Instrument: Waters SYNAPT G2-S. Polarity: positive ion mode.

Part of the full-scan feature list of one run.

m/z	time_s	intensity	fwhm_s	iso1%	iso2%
862.638	568	5.2e2	4	-	-
820.735	568	5.1e2	11	-	-
700.515	568	5.1e2	10	-	-
818.357	568	5.0e2	5	-	-
684.576	568	4.1e2	13	-	-
832.552	568	4.0e2	8	-	-
425.325	568	4.0e2	6	-	-
780.556	568	3.8e2	7	-	-
759.581	568	3.6e2	21	-	-
377.324	568	3.6e2	9	-	-
187.125	568	3.5e2	13	-	-
774.596	569	1.2e3	4	39	-
583.404	569	6.1e2	5	-	-
403.111	569	6.1e2	11	-	-
724.522	569	5.4e2	5	-	-
761.220	569	3.7e2	18	-	-
441.321	569	3.5e2	11	-	-
730.569	570	1.7e3	7	50	-
371.162	570	1.2e3	9	19	-
770.568	570	9.0e2	6	-	-
686.541	571	2.4e3	5	-	-
284.294	571	1.5e3	5	-	-
387.135	571	1.0e3	11	-	-
730.565	571	9.8e2	10	-	-
836.607	571	4.9e2	5	-	-
680.493	571	4.4e2	13	-	-
661.498	571	3.5e2	22	-	-
642.515	573	3.2e3	4	-	-
755.530	573	1.6e3	3	-	-
759.222	573	6.8e2	31	-	-
813.685	573	4.5e2	4	-	-
827.706	573	4.5e2	31	-	-
784.586	573	4.4e2	18	63	-
787.678	573	3.8e2	26	-	-
733.516	574	3.8e3	6	-	-
598.489	574	3.5e3	6	-	-
738.571	574	4.6e2	20	-	-
377.326	574	4.3e2	8	-	-
711.503	575	5.9e3	6	29	-
554.462	575	3.1e3	4	-	-
510.436	575	2.7e3	3	-	-
962.733	575	1.1e3	5	49	-
385.235	575	1.1e3	4	-	-
414.429	575	6.1e2	6	-	-
820.611	575	5.5e2	23	-	-
703.493	575	3.6e2	15	-	-
869.688	575	3.5e2	10	-	-
689.490	576	8.1e3	4	26	9
405.358	576	2.4e3	4	-	-
449.382	576	2.0e3	6	-	-
466.409	576	1.9e3	4	-	-
383.314	576	8.9e2	5	-	-
829.669	576	5.7e2	24	-	-
481.869	576	5.0e2	4	-	-
704.546	576	4.4e2	6	-	-
490.383	576	3.9e2	6	-	-
693.527	576	3.9e2	4	-	-
831.685	577	6.9e2	7	-	-
339.288	577	5.9e2	5	-	-
539.378	577	5.5e2	33	-	-
677.475	577	5.5e2	19	-	-
702.533	577	4.8e2	14	-	-
867.687	577	4.4e2	17	-	-
421.351	577	4.3e2	22	-	-
827.626	577	3.7e2	10	-	-
526.428	577	3.6e2	7	-	-
593.417	578	5.3e2	9	-	-
570.458	578	4.4e2	41	-	-
870.650	579	4.8e2	36	-	-
819.607	580	5.9e2	22	-	-
489.286	581	5.5e2	39	-	-
550.412	581	4.6e2	38	-	-
830.670	581	4.3e2	19	-	-
796.612	581	4.2e2	38	-	-
794.601	582	2.8e3	33	-	-
703.546	582	7.5e2	15	-	-
550.343	582	5.6e2	18	-	-
393.241	582	5.5e2	23	-	-
803.650	582	5.2e2	48	-	-
827.711	582	4.9e2	12	-	-
771.562	582	4.6e2	14	-	-
696.439	582	4.3e2	9	-	-
870.703	582	4.0e2	18	-	-
652.411	582	3.8e2	6	-	-
772.582	582	3.8e2	13	-	-
483.362	583	5.1e3	7	-	-
493.350	583	1.2e3	7	-	-
263.237	583	6.3e2	11	-	-
832.686	583	4.4e2	9	-	-
810.739	583	4.0e2	11	-	-
839.641	583	3.8e2	13	-	-
172.095	583	3.7e2	12	-	-
817.604	583	3.6e2	14	-	-
460.847	585	5.9e3	4	-	-
720.525	585	6.2e2	18	-	-
728.548	585	6.1e2	12	-	-
385.178	585	4.6e2	10	-	-
469.328	585	4.4e2	30	-	-
826.628	585	4.1e2	19	-	-
816.608	585	3.7e2	14	-	-
790.569	585	3.6e2	15	-	-
829.721	585	3.5e2	35	-	-
308.206	585	3.5e2	39	-	-
519.905	586	7.5e2	3	-	-
510.892	586	7.5e2	4	75	-
1020.782	586	6.9e2	4	-	-
728.555	586	6.5e2	6	72	52
640.495	586	5.5e2	10	-	-
439.220	586	4.7e2	18	-	-
815.577	586	4.1e2	17	-	-
732.581	586	3.9e2	27	-	-
691.488	586	3.6e2	11	-	-
834.641	587	1.8e3	5	-	-
688.484	587	1.3e3	60	-	-
519.403	587	7.1e2	10	-	-
577.336	587	6.0e2	16	-	-
577.370	587	5.4e2	10	-	-
665.387	587	4.5e2	87	-	-
704.542	587	4.4e2	8	-	-
593.349	587	4.4e2	5	-	-
347.316	587	4.2e2	14	-	-
768.588	588	1.9e3	35	55	-
857.692	588	7.5e2	18	-	-
684.525	588	6.8e2	7	48	-
439.224	588	6.4e2	15	-	-
864.676	588	5.4e2	23	-	-
682.518	588	4.8e2	13	-	-
815.642	588	4.1e2	6	-	-
843.689	589	7.4e2	15	-	-
593.340	589	7.1e2	6	-	-
845.691	589	5.3e2	9	-	-
388.393	589	4.0e2	96	-	-
601.430	590	7.6e2	11	-	-
496.420	590	7.1e2	8	42	-
391.340	590	6.9e2	7	-	-
533.309	590	6.4e2	29	-	-
796.729	590	5.1e2	11	-	-
717.561	590	5.0e2	38	-	-
325.211	590	4.0e2	7	-	-
430.390	590	3.5e2	10	-	-
656.530	591	8.7e3	4	-	-
795.606	591	9.7e2	33	-	-
719.520	591	9.0e2	25	-	-
417.239	591	7.0e2	15	-	-
698.591	591	6.0e2	15	-	-
817.590	591	4.5e2	36	-	-
540.445	592	1.0e3	6	33	-
584.470	592	9.6e2	9	40	-
406.330	592	7.9e2	4	40	-
628.496	592	7.6e2	5	-	-
584.477	593	7.5e2	11	51	-
263.235	593	6.7e2	6	-	-
507.365	593	5.9e2	8	-	-
964.764	593	5.7e2	14	-	-
797.740	593	5.6e2	10	-	-
806.606	593	5.4e2	24	-	-
628.502	593	5.3e2	15	-	-
351.141	593	4.4e2	13	-	-
827.716	593	4.1e2	5	-	-
155.011	593	4.1e2	27	-	-
556.441	593	4.0e2	13	-	-
684.202	594	2.6e3	13	64	50
480.425	594	2.1e3	3	-	-
463.399	594	1.7e3	3	-	-
843.681	594	9.8e2	13	50	-
149.024	596	2.8e3	5	-	-
784.578	596	8.2e2	8	-	-
495.311	596	6.0e2	22	-	-
818.594	596	5.4e2	19	-	-
898.773	596	4.4e2	7	-	-
409.272	597	5.8e3	5	-	-
548.425	597	1.4e3	7	60	-
831.691	597	4.0e2	9	-	-
511.354	599	2.3e3	7	28	-
539.912	599	6.7e2	6	77	-
803.640	599	5.6e2	30	-	-
490.426	599	5.4e2	7	-	-
748.553	599	5.2e2	18	49	-
1078.818	599	4.4e2	5	-	-
675.517	599	4.3e2	30	-	-
701.527	599	4.1e2	36	-	-
853.720	599	3.7e2	19	-	-
473.399	600	3.2e3	6	50	-
565.386	600	1.5e3	68	-	-
817.664	600	1.1e3	18	-	-
522.597	600	6.3e2	67	-	-
453.439	600	5.3e2	11	-	-
841.675	600	5.3e2	16	-	-
703.551	600	5.2e2	6	-	-
815.709	600	4.8e2	16	-	-
895.712	600	4.7e2	22	-	-
830.674	600	4.5e2	10	-	-
877.651	600	4.1e2	23	-	-
593.418	600	4.1e2	18	-	-
790.582	600	4.0e2	30	-	-
675.512	600	3.7e2	36	-	-
207.101	600	3.6e2	8	-	-
803.655	601	7.2e2	7	63	-
919.706	601	6.9e2	4	50	-
731.577	601	6.4e2	6	-	-
